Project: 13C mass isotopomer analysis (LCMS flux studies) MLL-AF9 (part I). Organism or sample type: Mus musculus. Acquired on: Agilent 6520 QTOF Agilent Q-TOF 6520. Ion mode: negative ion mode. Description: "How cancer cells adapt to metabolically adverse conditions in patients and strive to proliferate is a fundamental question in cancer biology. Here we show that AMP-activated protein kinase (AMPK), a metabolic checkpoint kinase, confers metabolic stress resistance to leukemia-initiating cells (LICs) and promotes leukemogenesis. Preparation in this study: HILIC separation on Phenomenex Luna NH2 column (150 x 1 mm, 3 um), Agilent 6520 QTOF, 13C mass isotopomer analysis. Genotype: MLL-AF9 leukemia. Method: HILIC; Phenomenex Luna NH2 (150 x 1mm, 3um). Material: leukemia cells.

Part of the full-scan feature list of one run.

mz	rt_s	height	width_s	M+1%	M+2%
301.064	787	2.1e4	6	9	-
331.046	790	3.1e4	8	13	13
168.027	790	1.6e4	11	8	7
102.055	790	1.1e4	11	10	-
206.003	790	9.9e3	10	10	8
146.045	791	1.0e6	10	6	5
128.035	791	1.5e5	10	7	4
315.080	791	4.7e4	8	14	-
353.028	791	1.1e4	10	16	18
337.062	791	9.1e3	8	16	-
204.003	792	2.4e4	12	-	-
219.969	792	1.3e4	14	10	-
325.031	801	6.6e3	76	23	-
519.109	802	9.1e3	75	-	-
443.129	804	1.0e4	75	33	-
540.052	807	1.7e4	9	23	11
441.131	809	2.3e4	75	-	-
523.075	810	2.1e4	9	16	37
996.010	827	1.4e4	4	26	-
208.933	832	1.3e4	58	-	-
172.957	833	1.3e4	62	-	-
336.897	833	7.1e3	47	-	-
154.946	833	6.9e3	63	-	-
232.923	835	1.6e4	54	-	-
312.907	838	8.6e3	55	-	-
210.932	838	5.8e3	58	-	-
146.865	839	6.4e3	45	-	-
903.463	842	1.5e4	28	91	-
257.923	844	7.4e3	55	-	-
144.868	845	6.9e3	76	-	-
146.867	846	6.3e3	13	-	-
258.920	849	2.9e4	70	-	-
330.918	850	8.9e3	69	-	-
634.244	852	1.1e4	118	-	-
247.040	854	1.1e4	77	-	-
445.051	855	4.0e4	7	14	5
289.113	855	2.8e4	7	15	6
249.048	857	1.2e4	14	15	-
146.865	860	6.4e3	24	-	-
258.037	860	6.1e3	7	13	-
168.042	861	4.1e4	15	5	-
218.034	861	1.0e4	15	8	34
442.133	862	7.4e3	75	-	-
409.235	869	1.3e4	8	24	19
467.276	869	8.3e3	9	34	-
824.379	872	1.3e5	7	41	11
395.255	872	1.7e4	8	24	12
984.464	872	1.5e4	8	55	22
491.726	872	8.5e3	8	59	-
854.389	873	1.6e4	8	39	12
288.065	873	8.6e3	15	-	-
254.077	874	8.2e3	14	16	-
260.087	874	6.9e3	14	-	-
306.075	875	1.5e6	13	13	6
272.088	875	6.4e4	13	11	-
328.057	875	3.5e4	14	14	8
143.046	875	1.5e4	14	10	-
379.999	875	1.3e4	15	16	39
651.107	875	1.1e4	11	33	18
635.143	875	9.9e3	10	32	17
128.035	876	1.2e4	15	8	-
228.098	876	9.0e3	14	-	-
140.011	878	1.1e4	13	-	-
615.263	881	7.6e3	7	-	-
318.075	883	2.3e4	19	-	-
479.164	884	7.3e3	7	24	13
567.295	885	8.6e3	8	42	11
259.126	885	7.1e3	9	-	-
353.048	886	4.9e4	8	-	-
454.110	886	2.4e4	10	27	14
354.052	886	2.0e4	11	-	-
259.129	887	8.3e3	9	-	-
274.086	888	7.0e3	20	-	-
245.113	890	1.5e4	10	-	-
229.133	891	1.3e4	10	-	-
293.114	892	7.6e3	7	22	-
231.098	893	8.3e3	7	-	-
217.082	894	7.3e3	6	-	-
171.041	894	6.7e3	7	-	-
203.067	895	7.5e3	6	-	-
257.077	897	1.8e4	7	17	-
275.088	898	7.8e3	5	-	-
243.061	899	1.4e4	6	12	-
231.062	900	2.1e4	5	-	-
243.064	900	1.4e4	10	12	-
128.035	900	1.2e4	9	-	-
330.918	900	7.1e3	33	-	-
188.056	901	7.9e4	7	-	-
261.072	901	1.5e4	8	11	-
144.066	901	1.0e4	8	-	-
233.077	901	6.9e3	12	-	-
218.066	902	1.0e5	7	11	4
187.095	902	1.3e4	6	-	-
174.040	903	8.8e4	6	12	2
130.049	903	2.1e4	6	-	-
422.156	903	6.6e3	6	-	-
161.044	904	2.2e4	6	-	-
204.049	904	1.1e4	6	-	-
147.030	906	1.7e5	7	6	2
129.018	906	6.1e4	5	-	-
251.002	906	9.6e3	5	-	-
112.040	907	6.5e3	6	-	-
289.038	909	1.1e4	3	-	-
117.018	910	2.5e4	8	7	-
133.014	913	5.2e5	13	5	4
115.003	913	1.5e5	13	5	-
275.021	913	1.1e5	7	12	7
71.014	914	3.1e4	12	5	-
308.991	914	3.0e4	7	15	12
274.025	914	2.3e4	8	-	-
613.138	915	3.6e4	8	25	14
241.143	918	7.7e3	10	19	-
572.079	918	6.0e3	9	27	-
236.987	919	3.2e4	16	11	8
314.046	921	6.3e3	9	-	-
85.029	922	9.6e3	10	-	-
315.049	922	8.7e3	10	-	-
313.042	922	7.4e3	9	-	-
129.018	923	3.4e4	10	7	-
378.095	925	1.3e4	13	21	10
628.055	927	1.5e4	8	24	14
606.074	928	4.3e5	8	19	12
610.086	929	1.6e4	8	26	16
784.149	929	8.6e3	8	34	11
213.015	929	7.1e3	8	-	-
122.906	929	6.9e3	6	-	-
535.036	931	9.1e3	7	19	12
565.047	932	1.3e5	8	21	-
567.054	932	1.3e5	8	22	21
171.061	932	1.5e4	7	-	-
326.977	932	7.5e3	7	-	-
230.014	932	6.2e3	11	-	-
127.075	932	5.9e3	6	-	-
171.005	933	6.8e4	8	6	-
173.011	933	2.2e4	8	5	-
174.937	934	1.8e4	6	-	-
300.047	934	7.0e3	10	14	-
268.973	934	6.5e3	6	-	-
96.967	935	8.2e3	7	-	-
229.010	936	3.2e4	8	-	-
289.032	936	1.4e4	9	29	-
425.079	936	1.1e4	10	20	12
259.021	937	2.7e4	13	16	-
288.949	937	2.1e4	7	14	-
382.099	937	1.2e4	9	23	-
263.034	937	6.2e3	9	-	-
261.029	940	4.3e4	10	9	-
322.044	943	5.8e4	7	-	-
373.099	944	6.3e4	7	17	4
323.028	949	1.6e5	8	15	7
401.006	949	8.8e3	7	22	14
670.091	950	1.1e4	7	33	-
404.013	951	1.4e4	10	19	56
346.055	952	3.6e5	9	14	5
693.118	952	1.6e4	7	36	16
424.032	952	1.3e4	9	21	-
349.065	952	7.2e3	10	-	-
304.036	953	5.9e3	4	-	-
236.021	956	7.7e3	10	-	-
236.023	957	7.6e3	10	-	-
266.033	957	5.9e3	12	-	-
441.131	961	1.2e4	40	-	-
247.040	962	9.1e3	22	14	-
458.182	962	7.3e3	8	35	-
250.038	964	4.5e4	8	10	6
129.018	964	1.0e4	8	-	-
258.920	965	2.7e4	27	-	-
588.074	966	7.7e3	8	25	23
257.924	967	6.9e3	25	-	-
604.069	967	5.9e3	9	40	-
606.074	968	1.6e4	8	28	31
330.918	970	9.4e3	22	-	-
611.144	973	8.5e4	9	27	15
305.068	973	1.5e4	9	21	-
232.923	975	6.0e3	27	-	-
312.892	981	1.2e4	12	16	-
234.912	982	2.5e4	17	13	-
314.883	982	2.0e4	12	-	-
254.913	982	1.4e4	13	-	-
374.846	982	9.9e3	10	16	23
558.063	982	7.9e3	23	-	-
96.969	982	6.4e3	16	-	-
174.947	983	4.2e4	10	-	-
236.902	983	2.0e4	13	-	-
296.869	983	1.4e4	10	-	-
176.936	983	1.1e4	14	-	-
252.923	984	1.1e4	17	12	-
996.014	985	1.6e4	4	20	-
216.927	985	9.9e3	16	-	-
194.944	985	9.5e3	13	-	-
805.985	985	8.0e3	4	-	-
134.893	987	2.6e4	14	-	-
136.891	987	8.6e3	13	-	-
991.488	990	9.9e3	8	15	-
991.687	990	9.4e3	9	-	-
991.288	990	7.1e3	8	41	-
991.888	990	7.1e3	10	9	-
232.917	990	6.2e3	11	-	-
275.088	997	1.0e4	9	14	-
247.054	999	4.0e4	9	10	-
261.072	999	3.1e4	9	12	-
229.045	1000	2.0e4	9	14	-
248.972	1001	1.3e4	142	-	-
317.099	1001	7.3e3	7	-	-
379.049	1002	7.5e3	11	31	-
362.049	1004	7.3e4	9	16	4
303.082	1005	1.2e4	9	-	-
771.283	1005	6.9e3	9	44	13
289.067	1006	1.6e4	7	15	-
271.056	1007	1.0e4	7	-	-
191.019	1014	3.7e5	11	9	25
294.993	1014	9.7e4	11	19	29
111.008	1014	3.2e4	11	-	-
293.996	1014	2.3e4	11	-	-
129.018	1014	1.4e4	11	-	-
996.011	1014	1.2e4	4	25	-
173.007	1014	8.6e3	10	11	-
113.015	1014	7.9e3	9	10	-
805.988	1014	7.8e3	4	11	-
147.029	1014	6.5e3	9	-	-
112.012	1015	9.1e3	9	-	-
411.077	1015	8.3e3	11	-	-
347.039	1018	2.2e4	9	25	-
349.046	1020	6.7e3	9	-	-
204.033	1023	3.6e4	9	22	7
248.023	1023	2.7e4	9	23	8
126.056	1024	1.6e4	10	10	-
82.066	1024	9.0e3	10	7	-
170.045	1024	6.0e3	10	-	-
441.131	1030	7.5e3	60	-	-
579.025	1038	2.9e4	9	19	15
742.067	1041	7.1e3	9	24	-
996.014	1045	9.7e3	4	20	-
247.040	1048	9.3e3	104	-	-
196.975	1050	5.9e3	8	-	-
402.010	1062	3.1e4	9	-	-
402.994	1075	7.2e4	10	16	6
440.948	1075	8.1e3	11	19	-
463.977	1079	2.5e4	10	16	13
346.057	1079	6.3e3	12	-	-
426.021	1080	2.7e5	10	15	5
499.951	1080	1.7e4	11	18	47
537.909	1080	7.4e3	12	17	52
448.003	1080	6.4e3	11	24	-
503.996	1080	6.2e3	11	21	-
259.920	1099	6.6e3	46	-	-
481.975	1116	1.7e4	9	-	-
462.065	1118	1.7e4	10	26	13
338.988	1122	2.0e4	10	13	-
340.995	1122	2.0e4	10	9	20
378.949	1122	6.6e3	12	-	-
505.988	1124	1.7e5	12	15	6
426.021	1124	1.9e4	13	17	8
617.870	1124	1.2e4	12	-	-
146.866	1124	8.3e3	26	-	-
543.942	1125	4.4e4	12	17	12
579.911	1125	1.3e4	10	19	73
527.969	1125	8.8e3	12	17	8
442.016	1126	1.8e4	10	18	6
217.002	1126	1.7e4	17	-	-
144.869	1126	9.3e3	22	-	-
482.960	1129	3.8e4	13	14	7
520.916	1129	1.0e4	13	15	14
247.040	1145	9.1e3	166	16	-
744.085	1146	7.0e3	11	27	-
521.981	1176	9.0e3	12	21	10
247.042	1237	6.0e3	17	-	-
208.933	1259	6.3e3	140	-	-
996.013	1262	8.9e3	4	21	-
380.904	1323	5.9e3	242	-	-
276.931	1325	7.4e3	319	-	-
330.918	1333	1.5e4	449	-	-
259.920	1334	1.0e4	449	-	-
258.920	1352	5.4e4	451	-	-
332.915	1352	8.0e3	417	-	-
312.907	1365	1.2e4	412	34	-
260.918	1374	7.2e3	442	13	-
257.924	1386	1.3e4	449	-	-
980.016	1476	2.3e4	4	-	-
955.972	1499	1.2e4	19	-	-
336.897	1567	1.1e4	299	-	-
208.934	1576	1.1e4	330	-	-
232.924	1577	1.7e4	289	-	-
172.957	1578	3.1e4	302	-	-
154.946	1581	1.6e4	291	-	-
664.318	1582	6.5e3	10	46	52
235.180	1603	2.1e4	9	-	-
271.153	1603	1.4e4	7	-	-
996.011	1606	8.5e3	4	22	-
514.670	1607	9.0e3	7	53	-
1030.355	1607	7.9e3	8	53	25
325.032	1609	1.9e4	16	22	43
289.057	1609	9.5e3	13	28	-
271.100	1610	5.4e4	11	20	6
59.014	1610	3.0e4	10	3	-
211.078	1610	2.7e4	11	18	6
93.034	1610	1.4e4	10	9	-
563.116	1610	7.0e3	8	51	58
447.017	1611	8.4e3	11	32	44
265.146	1612	7.0e3	7	18	-
297.151	1613	9.9e3	7	21	-
399.051	1615	3.1e4	15	26	48
311.167	1617	1.9e4	7	21	8
255.232	1620	2.3e4	9	19	-
325.183	1621	1.2e4	8	26	13
247.041	1622	7.2e3	38	14	-
285.098	1623	1.5e5	9	24	9
345.116	1623	3.8e4	9	25	14
321.074	1623	3.2e4	9	23	43
459.018	1624	1.7e4	11	30	56
473.070	1626	1.5e4	10	34	52
339.198	1626	7.4e3	8	27	-
519.109	1632	3.0e5	18	35	50
283.263	1633	7.8e3	12	19	-
347.089	1633	6.0e3	9	29	41
383.066	1634	2.7e4	11	26	77
533.036	1638	1.3e4	15	43	66
395.092	1640	2.2e4	11	31	51
223.027	1640	6.5e3	11	24	17
547.096	1640	6.3e3	18	43	54
359.116	1641	4.4e4	11	31	17
579.076	1645	7.7e4	15	42	55
543.099	1645	2.3e4	14	46	42
957.510	1645	1.2e4	14	113	-
834.527	1645	6.2e3	30	58	-
441.131	1646	2.2e6	18	31	43
405.155	1646	6.0e5	11	30	11
465.174	1646	2.7e5	12	33	13
445.129	1646	9.0e4	18	20	4
599.231	1646	2.4e4	9	50	27
539.140	1646	1.1e4	15	47	30
593.127	1647	5.0e4	14	47	61
311.113	1647	6.8e3	10	22	-
597.115	1647	6.3e3	20	34	-
455.059	1656	1.6e4	9	37	59
399.051	1656	7.0e3	145	31	-
915.501	1656	6.7e3	42	54	-
479.102	1656	6.6e3	12	-	-
653.094	1657	5.0e4	17	52	65
645.448	1657	2.5e4	49	39	-
619.433	1657	1.7e4	49	39	-
258.920	1657	1.2e4	33	-	-
469.111	1661	1.5e4	13	40	61
433.135	1661	7.7e3	13	35	22
667.146	1664	1.9e4	13	54	64
836.543	1665	9.1e3	55	-	-
760.512	1667	7.0e4	32	45	12
671.464	1667	1.5e4	118	-	-
579.093	1667	9.5e3	7	-	-
515.150	1669	1.8e5	16	37	52
479.173	1669	3.4e4	16	42	19
959.018	1670	7.3e3	24	31	-
713.185	1673	1.4e5	17	51	59
659.197	1673	2.3e4	15	52	28
465.129	1673	1.7e4	50	40	-
811.531	1674	2.9e4	49	-	-
810.528	1677	5.8e4	48	-	-
887.564	1677	1.1e4	116	-	-
729.111	1679	7.2e3	27	53	30
727.113	1682	1.0e4	25	60	-
996.011	1683	1.0e4	4	-	-
737.177	1684	6.0e3	36	-	-
833.118	1685	7.1e3	25	64	75
773.152	1687	9.6e4	30	57	66
577.123	1687	2.8e4	27	40	47
575.116	1689	4.0e4	28	47	-
786.529	1690	2.8e5	31	47	-
787.203	1695	1.6e4	18	58	71
589.169	1697	3.9e4	19	50	64
553.192	1699	7.7e3	20	-	-
824.545	1702	6.4e3	34	55	-
635.208	1707	6.0e5	22	47	54
599.231	1707	7.4e4	21	48	21
800.544	1712	7.0e3	35	-	-
847.171	1715	1.3e4	33	67	81
715.510	1716	8.1e3	103	31	13
996.013	1717	1.1e4	4	-	-
391.288	1719	1.1e4	71	-	-
367.243	1721	5.4e4	56	26	40
714.507	1721	1.8e4	109	-	-
649.136	1724	6.2e3	40	-	-
812.544	1725	2.8e4	36	52	18
327.030	1725	6.1e3	229	-	-
695.175	1729	1.6e5	28	-	-
697.174	1729	9.4e4	29	43	20
663.189	1729	1.1e4	24	53	59
700.174	1731	6.4e3	26	33	-
696.177	1732	7.9e4	30	-	-
674.484	1733	7.1e3	132	-	-
740.522	1735	1.2e4	83	-	-
907.262	1736	1.9e4	32	75	75
443.238	1736	1.4e4	42	36	51
697.477	1737	5.9e3	81	-	-
741.526	1738	6.1e3	81	33	-
709.226	1739	2.1e4	27	55	63
913.580	1740	7.7e3	55	67	-
673.480	1741	1.7e4	144	-	-
393.276	1742	1.5e4	19	24	-
648.468	1743	7.2e3	144	-	-
854.277	1743	6.5e3	29	-	-
